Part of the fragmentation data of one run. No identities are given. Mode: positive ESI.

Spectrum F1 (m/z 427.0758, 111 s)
51.0254:3 141.9633:4 147.9527:4 158.9963:5 170.9967:10 177.0064:4 182.9961:5 189.0069:10 194.0615:3 201.0067:10 219.0179:11 225.8723:4 237.0275:5 243.0172:17 261.0277:100 265.0230:12 273.0285:7 279.0386:46 291.0387:16 321.0481:38 346.2044:4 427.0761:15

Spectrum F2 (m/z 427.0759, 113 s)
170.9964:8 177.0061:6 189.0073:7 201.0064:17 205.0022:5 219.0179:7 231.0184:3 237.0279:7 243.0173:18 247.0103:3 261.0277:100 265.0229:13 273.0279:8 279.0385:48 291.0376:12 321.0489:33 333.0499:5 337.1291:6 381.0683:4 409.0635:3 427.0766:14

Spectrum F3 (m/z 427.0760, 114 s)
158.9968:6 167.8322:3 170.9968:9 189.0071:11 201.0068:12 219.0174:13 237.0273:6 243.0170:20 261.0280:100 261.0555:6 265.0229:14 273.0282:12 279.0389:48 291.0391:22 321.0485:37 333.0500:4 351.0574:8 381.0747:4 427.0750:21

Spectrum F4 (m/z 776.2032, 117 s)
156.0849:3 160.0755:16 161.0791:5 177.1031:4 337.1804:4 408.0714:30 409.0781:11 418.0538:4 422.0885:3 436.0650:59 450.0786:4 468.0920:100 745.9519:4

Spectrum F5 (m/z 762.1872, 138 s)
83.0414:5 232.9375:5 250.9807:5 337.1548:10 374.0673:8 384.3367:6 392.0732:39 410.0847:36 436.0683:9 454.0756:100

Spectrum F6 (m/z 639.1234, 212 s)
64.9429:4 82.8781:4 108.0481:4 219.0181:8 229.8394:4 237.0294:5 279.0172:10 321.0296:8 337.1053:5 337.1403:8 337.1949:5 339.0386:100 357.0490:55 477.0718:22 492.4995:4

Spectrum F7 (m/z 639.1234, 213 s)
67.9569:3 219.0175:6 237.0059:6 237.0283:6 255.0164:6 279.0161:7 297.0291:4 321.0292:5 337.0368:6 337.0720:7 337.1354:4 339.0384:100 357.0488:54 383.4579:3 432.3209:4 477.0701:37 555.1325:4

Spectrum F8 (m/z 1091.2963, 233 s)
107.0494:83 119.0494:24 123.0441:14 139.0389:15 147.0440:44 151.0390:13 231.0650:77 243.0645:12 245.0811:10 255.0643:23 257.0807:10 273.0754:76 274.0471:40 275.0558:18 275.0910:26 285.0388:13 285.0749:29 287.0553:36 299.0533:10 303.0497:15 377.1004:17 379.0783:9 380.0907:9 391.0800:100 391.1268:8 393.0979:45 401.1002:10 403.0805:41 405.0970:8 409.0911:29 411.1071:19 421.0901:53 433.0915:15 485.1190:8 547.1600:18 747.1669:8

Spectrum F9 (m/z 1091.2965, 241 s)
107.0493:83 119.0491:29 123.0439:9 139.0388:11 147.0436:37 151.0396:10 179.0337:7 231.0648:65 243.0657:18 245.0814:10 255.0651:26 267.0646:11 273.0749:69 274.0468:31 275.0560:14 275.0909:26 285.0411:11 285.0750:21 287.0543:22 303.0477:10 315.0490:6 373.0691:7 377.1013:13 381.4139:6 391.0806:100 393.0981:50 401.1003:9 403.0798:36 409.0913:21 411.1068:22 421.0905:50 433.0902:9 497.1168:9 509.1245:12 545.1458:10 547.1575:22

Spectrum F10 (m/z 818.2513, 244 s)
392.0757:3 408.0710:24 409.0788:18 418.0545:3 436.0659:60 510.1392:100

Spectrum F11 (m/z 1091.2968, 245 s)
107.0493:81 119.0492:26 123.0440:14 139.0389:10 147.0441:42 149.0601:7 151.0388:9 231.0650:74 243.0646:7 245.0442:10 245.0804:10 255.0652:19 273.0754:74 274.0466:27 275.0560:12 275.0908:31 285.0396:13 285.0753:24 287.0546:23 303.0498:12 377.1016:14 379.1190:9 391.0800:100 391.1256:7 393.0966:40 401.1010:12 403.0793:23 409.0912:20 411.1080:14 419.1124:8 421.0900:46 433.0901:12 527.1314:10 545.1464:11 547.1602:23 665.1595:7

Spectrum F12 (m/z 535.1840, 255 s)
77.0062:4 149.0629:19 167.0735:56 175.0388:8 207.0650:100 337.0701:5 337.1046:4 351.1070:3 369.1187:4 463.1005:3 481.1144:4

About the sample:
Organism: Goeppertia zebrina
MS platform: Orbitrap Fusion
Study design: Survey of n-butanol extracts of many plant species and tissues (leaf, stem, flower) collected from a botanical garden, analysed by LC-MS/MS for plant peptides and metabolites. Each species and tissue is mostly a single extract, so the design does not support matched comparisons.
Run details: setting: botanical garden, adult live plants; material: stem
Dataset: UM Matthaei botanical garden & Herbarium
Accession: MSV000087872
